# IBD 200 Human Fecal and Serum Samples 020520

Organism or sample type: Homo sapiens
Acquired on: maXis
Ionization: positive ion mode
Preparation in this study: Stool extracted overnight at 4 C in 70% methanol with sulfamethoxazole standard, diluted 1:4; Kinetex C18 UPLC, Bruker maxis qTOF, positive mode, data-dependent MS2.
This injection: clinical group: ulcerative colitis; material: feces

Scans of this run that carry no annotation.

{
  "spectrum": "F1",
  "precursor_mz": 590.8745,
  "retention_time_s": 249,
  "msms": [[87.043,43],[89.060,482],[131.070,69],[133.087,999],[134.090,65],[144.077,408],[155.100,87],[166.091,393],[175.098,49],[177.113,326],[178.118,58],[188.104,274],[199.127,85],[210.115,56],[221.140,211],[232.129,107],[265.163,47],[309.190,49],[523.267,45],[589.308,53]]
}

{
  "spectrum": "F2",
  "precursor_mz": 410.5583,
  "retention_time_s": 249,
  "msms": [[177.117,344],[196.086,435],[207.057,349],[218.094,403],[233.072,607],[234.076,360],[277.096,537],[408.879,999]]
}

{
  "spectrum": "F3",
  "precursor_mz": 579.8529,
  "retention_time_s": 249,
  "msms": [[80.053,49],[87.045,69],[89.060,668],[90.065,73],[102.068,125],[124.081,216],[131.070,58],[133.086,999],[144.081,102],[146.094,77],[155.100,188],[166.090,75],[168.106,66],[177.112,436],[188.102,79],[199.127,83],[221.138,114]]
}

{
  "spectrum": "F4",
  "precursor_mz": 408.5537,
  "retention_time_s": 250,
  "msms": [[89.063,734],[102.067,754],[130.048,598],[133.090,832],[144.077,999],[233.071,646]]
}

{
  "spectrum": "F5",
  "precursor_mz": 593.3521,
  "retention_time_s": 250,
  "msms": [[67.018,46],[87.043,55],[89.060,470],[102.069,54],[122.061,44],[133.086,999],[134.094,83],[144.078,591],[146.093,45],[155.098,140],[159.099,43],[166.090,595],[167.096,42],[175.096,60],[177.112,502],[178.118,102],[188.104,424],[210.116,161],[221.139,171],[232.133,62],[254.144,51],[279.114,53],[567.302,43],[590.309,42]]
}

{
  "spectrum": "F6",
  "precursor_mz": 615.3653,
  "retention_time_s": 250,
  "msms": [[87.045,60],[89.060,595],[90.064,81],[102.068,46],[124.081,59],[131.070,57],[133.086,999],[144.078,619],[155.098,56],[166.090,629],[175.098,57],[177.113,597],[178.118,41],[188.103,384],[210.117,278],[221.139,299],[232.129,239],[254.142,51],[265.168,103],[309.193,47],[612.325,57],[612.828,65],[613.332,46]]
}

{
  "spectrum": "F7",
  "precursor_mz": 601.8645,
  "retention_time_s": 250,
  "msms": [[80.054,85],[87.044,75],[89.060,604],[102.069,148],[117.091,44],[124.081,254],[131.069,46],[133.086,999],[134.088,46],[144.079,106],[146.094,138],[155.099,183],[166.090,139],[175.098,52],[177.113,566],[188.105,117],[199.125,82],[210.116,49],[221.139,133],[232.130,61],[265.168,83],[309.190,48]]
}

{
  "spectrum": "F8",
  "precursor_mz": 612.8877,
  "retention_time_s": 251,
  "msms": [[87.045,46],[89.060,617],[117.093,64],[124.082,46],[133.086,999],[144.077,485],[155.100,81],[157.091,42],[166.090,589],[175.097,55],[177.113,464],[178.116,55],[188.103,331],[210.117,271],[221.139,163],[232.126,42],[243.119,53],[254.143,89],[265.164,69],[309.190,46],[481.266,41]]
}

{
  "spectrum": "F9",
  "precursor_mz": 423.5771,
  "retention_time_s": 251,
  "msms": [[89.060,748],[133.085,999],[144.077,347],[166.086,204],[177.108,437],[178.118,204],[196.087,229],[262.121,286],[303.110,286],[395.870,208],[420.735,469]]
}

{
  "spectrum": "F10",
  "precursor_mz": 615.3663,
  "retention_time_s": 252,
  "msms": [[87.045,99],[89.061,413],[102.069,53],[117.089,60],[124.079,49],[131.070,101],[133.086,999],[134.089,133],[144.077,596],[155.100,45],[166.090,498],[175.095,46],[177.112,639],[187.115,44],[188.104,421],[199.123,46],[210.116,343],[221.139,160],[232.129,120],[243.151,95],[254.141,122],[265.161,127],[276.154,60],[310.200,43],[393.204,53],[612.330,40]]
}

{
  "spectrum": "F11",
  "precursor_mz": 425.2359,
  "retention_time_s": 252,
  "msms": [[80.056,148],[89.060,790],[102.067,203],[124.083,133],[133.086,999],[144.077,255],[146.092,104],[147.041,120],[155.077,78],[155.101,74],[166.090,146],[177.112,435],[178.117,101],[221.134,93],[231.146,72],[305.158,99],[349.195,136],[393.211,198],[419.223,109],[423.223,590],[425.231,394]]
}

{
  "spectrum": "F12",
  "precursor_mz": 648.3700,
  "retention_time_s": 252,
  "msms": [[89.061,48],[117.092,6],[133.086,90],[144.077,49],[166.090,52],[175.098,8],[177.112,45],[178.118,12],[188.104,79],[199.091,7],[210.116,41],[221.140,24],[232.132,11],[254.142,11],[276.158,13],[283.171,7],[625.494,5],[637.365,12],[637.863,7],[639.017,6],[645.006,6],[645.352,28],[645.849,20],[645.884,28],[646.360,17],[648.361,999]]
}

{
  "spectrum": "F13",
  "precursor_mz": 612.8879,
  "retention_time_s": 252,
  "msms": [[87.042,73],[89.060,532],[102.069,89],[131.072,103],[133.086,999],[134.090,40],[144.076,398],[144.122,41],[155.099,116],[157.089,41],[166.089,413],[175.096,72],[177.113,477],[178.114,79],[188.102,173],[199.126,126],[210.117,172],[221.139,178],[232.129,205],[265.159,80],[283.179,45],[331.164,59],[353.219,63],[397.240,58],[611.339,76]]
}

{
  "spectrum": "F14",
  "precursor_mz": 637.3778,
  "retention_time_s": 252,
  "msms": [[87.044,96],[89.060,738],[117.092,59],[124.080,100],[133.086,999],[134.089,119],[144.077,533],[155.099,142],[166.090,785],[175.096,83],[177.112,628],[178.115,57],[188.103,397],[199.125,97],[210.118,309],[219.126,55],[221.139,303],[232.130,264],[254.143,121],[265.166,159],[276.154,61],[283.185,42],[298.174,78],[309.194,69],[353.213,44],[634.333,65],[637.370,47]]
}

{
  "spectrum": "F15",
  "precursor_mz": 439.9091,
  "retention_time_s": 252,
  "msms": [[87.046,34],[89.060,101],[133.085,119],[139.029,45],[144.076,67],[177.115,50],[178.117,35],[183.076,37],[188.107,49],[189.046,38],[197.049,32],[199.096,35],[221.136,67],[233.070,39],[240.114,28],[277.096,82],[283.177,34],[337.954,31],[355.100,32],[437.233,44],[437.896,675],[438.233,423],[439.904,999]]
}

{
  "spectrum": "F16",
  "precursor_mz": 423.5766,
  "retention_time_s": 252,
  "msms": [[73.030,98],[80.055,132],[87.046,132],[89.060,675],[102.069,138],[111.073,83],[124.081,377],[133.086,999],[134.090,79],[144.078,213],[146.094,78],[166.089,133],[177.112,381],[178.114,72],[190.124,97],[221.136,130],[262.126,77],[265.164,75],[281.134,62],[305.166,71],[349.183,226],[393.206,110],[421.216,63]]
}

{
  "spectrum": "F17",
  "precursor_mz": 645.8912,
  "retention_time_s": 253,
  "msms": [[73.066,48],[87.043,55],[89.060,885],[122.061,52],[133.086,999],[134.091,93],[144.077,518],[146.096,81],[155.098,48],[166.090,396],[175.096,52],[177.111,397],[188.103,474],[199.123,49],[210.119,140],[219.122,74],[221.140,114],[232.131,189],[254.139,173],[265.168,122],[276.152,51],[283.170,51],[298.162,57],[309.193,62],[437.230,52],[528.530,46],[637.375,55],[644.012,854]]
}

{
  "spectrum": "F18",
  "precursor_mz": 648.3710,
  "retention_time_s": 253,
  "msms": [[87.045,22],[89.061,117],[102.067,12],[111.076,10],[113.061,9],[124.084,19],[131.073,16],[133.088,195],[144.079,89],[146.096,20],[155.102,18],[166.093,69],[175.098,11],[177.115,110],[188.106,43],[199.127,14],[210.119,33],[219.125,15],[221.140,41],[232.135,17],[254.146,17],[265.168,32],[276.162,16],[645.363,34],[645.850,14],[645.893,17],[646.398,16],[648.371,999]]
}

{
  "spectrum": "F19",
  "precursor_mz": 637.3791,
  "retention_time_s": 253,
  "msms": [[73.068,40],[89.062,757],[90.066,59],[102.069,43],[117.094,90],[122.066,45],[124.081,41],[133.088,999],[144.079,536],[155.101,95],[166.093,444],[177.114,730],[188.106,426],[210.121,103],[221.142,321],[222.145,40],[223.125,49],[232.135,190],[254.143,99],[265.166,63],[283.183,46],[309.193,132],[353.226,80],[430.765,50],[479.254,50],[634.837,51]]
}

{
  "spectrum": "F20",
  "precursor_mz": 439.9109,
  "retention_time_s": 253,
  "msms": [[80.055,133],[89.062,511],[102.068,107],[124.083,144],[131.074,79],[133.088,652],[134.092,75],[144.079,296],[146.095,82],[149.088,44],[155.105,81],[166.093,195],[177.114,352],[178.117,61],[188.108,44],[210.117,47],[349.186,43],[375.204,70],[427.230,49],[437.240,65],[437.905,487],[438.241,450],[439.910,999]]
}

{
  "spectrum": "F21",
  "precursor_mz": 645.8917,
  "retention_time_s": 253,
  "msms": [[87.045,50],[89.061,559],[102.070,98],[117.092,74],[124.082,166],[131.071,71],[133.087,999],[134.090,60],[144.078,120],[146.095,139],[155.101,269],[161.120,46],[166.092,161],[175.096,80],[177.114,634],[178.123,47],[188.106,146],[199.128,217],[210.119,188],[221.142,216],[232.133,58],[254.145,74],[637.375,52],[644.020,323],[645.891,71]]
}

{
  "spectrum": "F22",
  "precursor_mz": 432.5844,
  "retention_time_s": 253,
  "msms": [[73.030,431],[80.056,195],[87.046,129],[89.061,999],[102.070,541],[111.075,130],[122.067,74],[124.083,493],[133.088,813],[134.091,53],[137.064,84],[144.080,148],[146.094,159],[152.062,67],[155.101,151],[166.092,107],[175.101,83],[177.114,422],[178.123,87],[188.104,83],[221.141,142]]
}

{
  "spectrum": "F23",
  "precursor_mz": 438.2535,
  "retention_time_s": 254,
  "msms": [[73.031,86],[80.056,158],[87.048,45],[89.061,806],[102.070,112],[124.082,185],[133.087,999],[134.094,93],[144.079,237],[146.097,139],[155.101,45],[166.093,154],[177.115,415],[178.117,63],[188.105,61],[210.118,93],[221.139,138],[262.126,42],[265.171,106],[375.203,57],[393.215,142]]
}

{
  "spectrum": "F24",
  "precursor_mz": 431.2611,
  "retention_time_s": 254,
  "msms": [[71.052,66],[73.030,182],[73.068,64],[80.056,233],[89.061,884],[90.065,51],[102.069,378],[111.076,71],[124.083,376],[125.085,75],[131.072,72],[133.087,999],[134.089,86],[144.079,195],[146.097,51],[166.092,54],[175.036,52],[175.096,58],[177.114,198],[178.118,121],[221.140,136],[243.122,55],[283.180,64],[313.151,50]]
}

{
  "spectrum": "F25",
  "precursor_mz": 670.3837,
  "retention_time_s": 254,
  "msms": [[87.048,6],[89.062,49],[90.066,8],[117.093,6],[133.089,125],[134.093,7],[144.079,60],[166.092,83],[175.095,7],[177.115,53],[188.106,63],[189.106,8],[210.120,28],[211.124,7],[221.140,11],[232.133,22],[254.149,14],[265.164,7],[276.159,11],[320.685,7],[385.230,6],[656.663,6],[659.387,13],[659.884,7],[667.378,27],[667.904,38],[668.411,18],[670.384,999]]
}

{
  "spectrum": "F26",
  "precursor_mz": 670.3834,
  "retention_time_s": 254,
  "msms": [[80.057,9],[87.047,12],[89.062,123],[124.082,15],[131.073,16],[132.080,15],[133.090,176],[134.094,16],[144.080,79],[155.102,29],[166.093,91],[168.112,13],[177.116,75],[188.109,68],[199.131,24],[210.121,55],[221.143,20],[232.134,32],[243.158,12],[265.185,10],[276.162,28],[622.050,16],[623.045,10],[659.402,31],[667.382,25],[667.907,45],[668.410,15],[670.390,999]]
}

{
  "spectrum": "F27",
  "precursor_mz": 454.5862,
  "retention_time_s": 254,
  "msms": [[73.033,60],[80.057,65],[87.044,84],[89.062,374],[102.069,247],[124.083,253],[133.090,798],[134.092,75],[144.079,570],[155.102,69],[166.094,300],[168.110,112],[177.116,432],[178.120,99],[188.106,93],[221.143,173],[265.181,59],[305.162,64],[349.192,90],[375.208,65],[393.223,113],[437.907,72],[452.918,999]]
}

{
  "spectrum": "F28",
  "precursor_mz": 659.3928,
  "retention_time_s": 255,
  "msms": [[89.063,706],[117.095,72],[122.066,82],[124.085,70],[131.073,145],[133.089,999],[144.081,636],[155.103,140],[166.095,755],[177.116,757],[178.120,65],[188.106,518],[199.129,80],[210.122,212],[211.123,65],[219.127,48],[221.144,285],[232.135,221],[254.148,103],[265.171,118],[276.159,45],[298.681,55],[309.197,109],[331.185,55],[551.313,62],[612.346,59],[656.367,132],[657.366,52]]
}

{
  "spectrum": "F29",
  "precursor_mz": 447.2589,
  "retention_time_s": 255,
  "msms": [[73.031,86],[80.056,100],[87.047,101],[89.062,500],[102.070,396],[117.093,46],[122.066,55],[124.084,331],[133.089,999],[134.094,67],[144.080,120],[155.104,68],[166.094,104],[177.117,303],[188.106,110],[196.089,71],[210.120,73],[221.141,66],[265.172,41],[331.182,44],[393.218,52]]
}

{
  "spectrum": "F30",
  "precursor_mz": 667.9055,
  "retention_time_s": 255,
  "msms": [[87.046,83],[89.062,433],[102.070,71],[117.095,56],[124.083,104],[131.073,89],[133.089,999],[144.081,72],[146.096,49],[155.103,169],[166.095,92],[168.112,62],[175.101,101],[177.116,625],[178.120,45],[188.104,55],[190.124,49],[199.130,130],[210.122,107],[219.128,58],[221.144,205],[232.134,65],[243.162,77],[265.172,90],[622.041,47],[659.397,42],[667.911,78]]
}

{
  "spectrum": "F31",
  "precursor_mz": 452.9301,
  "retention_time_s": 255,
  "msms": [[73.030,143],[80.058,98],[87.047,84],[89.062,999],[90.066,63],[102.070,266],[117.094,63],[124.084,334],[131.074,64],[133.089,896],[134.094,93],[144.080,411],[146.096,123],[155.102,76],[166.093,92],[168.112,76],[177.117,556],[188.107,96],[199.129,46],[221.141,144],[232.134,51],[243.128,55],[331.175,47],[347.169,57],[349.191,84],[393.220,64],[437.247,71]]
}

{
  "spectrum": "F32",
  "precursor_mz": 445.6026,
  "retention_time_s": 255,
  "msms": [[73.031,106],[80.057,263],[89.062,875],[90.066,67],[102.070,385],[111.077,85],[113.065,48],[124.085,198],[131.076,41],[133.089,999],[134.092,74],[144.080,156],[146.098,130],[155.103,154],[166.094,169],[175.097,63],[177.116,358],[188.109,60],[221.144,86]]
}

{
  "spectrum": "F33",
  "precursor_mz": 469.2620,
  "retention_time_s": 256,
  "msms": [[73.029,18],[73.066,19],[80.056,16],[89.061,175],[102.068,26],[124.081,35],[131.072,17],[133.087,184],[144.078,145],[146.094,19],[166.092,57],[177.113,111],[178.118,19],[188.107,40],[210.120,31],[221.142,46],[222.141,17],[437.250,19],[467.252,315],[469.260,999]]
}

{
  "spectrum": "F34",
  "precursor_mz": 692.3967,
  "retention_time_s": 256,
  "msms": [[73.066,33],[87.046,19],[89.061,154],[102.069,23],[117.091,16],[124.087,15],[131.070,27],[133.088,297],[144.080,74],[155.099,26],[166.093,54],[177.114,221],[178.119,24],[188.107,53],[199.130,33],[210.117,36],[219.127,18],[221.140,67],[232.132,42],[254.143,37],[265.168,31],[363.153,16],[415.255,16],[681.405,22],[681.918,14],[689.914,61],[690.415,59],[692.396,999]]
}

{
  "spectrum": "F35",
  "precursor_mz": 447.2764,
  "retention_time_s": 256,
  "msms": [[73.030,180],[80.057,388],[87.045,141],[89.060,999],[102.070,400],[115.076,90],[120.080,70],[124.083,430],[133.087,922],[144.077,91],[146.095,197],[166.089,71],[168.112,140],[175.100,102],[177.113,483],[221.145,131]]
}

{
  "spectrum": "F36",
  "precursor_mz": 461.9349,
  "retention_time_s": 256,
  "msms": [[73.031,226],[73.067,41],[80.055,234],[87.045,131],[89.061,787],[90.065,67],[102.069,422],[111.073,75],[122.066,48],[124.082,345],[133.087,999],[134.091,41],[144.079,128],[146.096,136],[155.100,90],[166.092,128],[177.113,533],[188.106,124],[210.118,41],[221.141,69],[288.160,48],[375.200,42]]
}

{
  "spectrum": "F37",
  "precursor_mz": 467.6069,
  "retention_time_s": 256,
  "msms": [[73.030,133],[80.056,128],[87.046,59],[89.061,781],[102.069,251],[122.064,61],[124.083,291],[131.071,47],[133.088,999],[134.090,61],[144.078,379],[146.095,232],[166.092,161],[175.100,48],[177.113,633],[188.107,111],[210.118,49],[221.141,187],[254.143,58],[265.163,59],[349.190,52],[393.212,79],[437.236,60],[464.765,49]]
}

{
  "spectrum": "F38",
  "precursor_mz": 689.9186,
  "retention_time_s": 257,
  "msms": [[89.062,532],[102.068,92],[117.093,57],[124.082,142],[131.072,99],[133.087,999],[134.089,59],[144.078,119],[146.094,111],[155.102,206],[166.092,253],[175.099,69],[177.114,726],[188.110,62],[199.128,112],[201.112,58],[210.121,66],[221.140,363],[223.156,47],[232.132,50],[243.154,91],[254.144,48],[265.169,113],[276.157,47],[309.189,72],[353.223,48],[441.280,48],[689.916,130]]
}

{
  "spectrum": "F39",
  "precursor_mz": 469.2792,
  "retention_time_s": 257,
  "msms": [[73.029,172],[80.055,187],[87.044,134],[89.060,999],[90.063,87],[102.068,291],[111.072,45],[122.063,60],[124.081,280],[133.086,914],[134.090,104],[144.077,367],[146.094,120],[155.097,57],[157.090,65],[166.090,184],[168.106,59],[175.097,46],[177.113,552],[178.117,119],[188.104,76],[210.116,72],[221.136,177],[393.209,70],[437.242,98],[463.254,47],[467.249,232]]
}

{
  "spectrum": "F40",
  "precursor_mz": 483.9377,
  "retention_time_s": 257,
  "msms": [[73.030,30],[80.054,25],[89.060,279],[102.068,70],[124.083,58],[133.086,380],[134.090,22],[144.077,186],[166.091,100],[175.096,17],[177.112,220],[188.102,42],[210.116,30],[221.140,43],[232.132,33],[331.170,21],[437.231,33],[467.243,31],[479.242,21],[481.265,52],[481.924,302],[482.259,303],[483.931,999]]
}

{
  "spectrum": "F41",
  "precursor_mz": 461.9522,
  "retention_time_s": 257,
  "msms": [[73.029,111],[80.055,110],[87.044,76],[89.060,775],[102.068,327],[103.071,41],[122.063,43],[124.081,243],[133.087,999],[134.091,80],[144.076,115],[146.095,110],[155.099,89],[166.092,54],[168.107,43],[175.091,44],[177.113,374],[178.116,49],[188.109,43],[203.071,43],[221.137,95],[288.156,79]]
}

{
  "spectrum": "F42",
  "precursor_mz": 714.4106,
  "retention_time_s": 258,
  "msms": [[87.044,41],[89.060,317],[102.068,77],[124.080,93],[131.069,80],[133.086,726],[144.077,107],[146.093,121],[155.101,112],[166.088,124],[168.107,33],[175.099,88],[177.113,424],[188.102,128],[199.125,129],[210.116,133],[219.120,48],[221.138,108],[232.131,73],[243.153,113],[265.164,102],[277.163,31],[309.197,51],[353.214,33],[711.925,130],[712.428,29],[714.401,999]]
}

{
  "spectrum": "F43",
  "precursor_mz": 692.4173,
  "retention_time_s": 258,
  "msms": [[64.029,59],[80.057,105],[87.045,76],[89.060,921],[117.092,75],[131.073,124],[133.086,999],[134.090,67],[144.076,75],[146.093,202],[155.100,157],[164.103,71],[166.091,170],[168.109,84],[175.093,88],[177.113,852],[178.114,67],[188.105,80],[199.123,124],[219.122,73],[221.139,329],[243.153,77],[265.166,159],[276.154,72],[309.191,63],[689.328,60],[689.900,131],[690.915,73]]
}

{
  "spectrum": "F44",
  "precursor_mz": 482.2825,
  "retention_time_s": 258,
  "msms": [[73.028,55],[80.055,92],[87.045,123],[89.060,580],[102.068,354],[124.081,278],[131.070,54],[133.086,999],[134.088,63],[144.077,325],[146.096,94],[155.099,84],[166.091,269],[168.106,88],[177.112,534],[178.115,84],[188.103,48],[221.138,178],[265.165,56],[349.182,55],[393.210,81],[437.236,84]]
}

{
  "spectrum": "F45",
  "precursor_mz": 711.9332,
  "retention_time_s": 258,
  "msms": [[73.066,64],[87.045,106],[89.061,547],[102.068,135],[113.059,68],[117.091,90],[124.081,168],[133.086,999],[134.090,70],[146.095,116],[155.099,175],[166.090,197],[168.105,69],[175.095,100],[176.103,45],[177.113,740],[188.105,155],[190.120,54],[199.124,160],[210.118,110],[219.125,45],[221.138,235],[243.149,59],[265.167,94],[266.165,46],[287.179,46],[309.192,47]]
}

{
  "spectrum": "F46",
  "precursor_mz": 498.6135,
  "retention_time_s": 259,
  "msms": [[67.016,55],[73.029,61],[80.054,63],[87.045,167],[89.060,584],[102.067,186],[117.093,80],[124.082,134],[133.085,903],[144.077,596],[146.094,142],[166.090,392],[177.113,479],[188.101,236],[210.118,87],[221.141,193],[232.133,60],[265.165,55],[481.256,73],[496.601,999],[496.936,793]]
}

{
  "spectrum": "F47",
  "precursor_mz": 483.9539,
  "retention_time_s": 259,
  "msms": [[73.028,53],[80.055,154],[87.044,83],[89.060,647],[102.068,294],[117.091,47],[124.081,204],[133.086,999],[134.090,53],[144.077,319],[146.094,177],[155.099,114],[166.089,279],[177.113,484],[178.117,88],[188.102,105],[190.121,60],[210.116,70],[212.136,56],[221.139,151],[305.157,55],[349.185,53],[393.206,65],[437.240,95],[481.262,66],[481.924,217],[482.260,185]]
}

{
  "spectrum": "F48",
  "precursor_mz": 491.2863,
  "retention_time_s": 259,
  "msms": [[73.029,108],[80.055,240],[87.045,84],[89.060,718],[102.068,555],[122.062,47],[124.081,296],[131.066,63],[133.086,999],[134.090,83],[144.078,280],[146.094,140],[155.100,180],[166.089,239],[175.097,57],[177.113,480],[178.115,53],[188.105,151],[199.129,51],[210.118,68],[221.140,113],[232.129,67]]
}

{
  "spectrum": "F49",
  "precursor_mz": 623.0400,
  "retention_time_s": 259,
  "msms": [[289.948,39],[331.956,67],[351.961,50],[393.971,150],[395.968,45],[413.977,114],[415.977,90],[455.991,140],[457.979,48],[475.994,142],[477.990,328],[540.006,786],[541.006,75],[558.017,244],[623.033,999]]
}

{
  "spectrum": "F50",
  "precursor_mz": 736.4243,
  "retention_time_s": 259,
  "msms": [[87.047,78],[89.060,378],[124.080,145],[131.069,69],[133.087,999],[134.089,82],[144.075,139],[146.095,105],[155.099,215],[161.118,81],[166.088,188],[175.096,169],[177.112,783],[178.113,67],[188.102,182],[199.125,290],[210.116,187],[219.124,65],[221.140,250],[232.130,98],[243.157,109],[254.140,139],[265.165,126],[309.194,89],[397.240,76],[733.397,67],[733.938,251],[734.445,202]]
}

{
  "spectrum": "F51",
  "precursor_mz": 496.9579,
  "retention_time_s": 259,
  "msms": [[80.055,89],[87.045,55],[89.060,574],[102.068,210],[117.091,70],[122.064,57],[124.081,171],[131.071,46],[133.087,999],[144.077,294],[146.094,108],[155.100,81],[166.090,195],[168.109,50],[177.112,401],[178.115,60],[188.103,112],[210.118,64],[221.138,133],[232.131,48],[265.166,53],[393.208,69]]
}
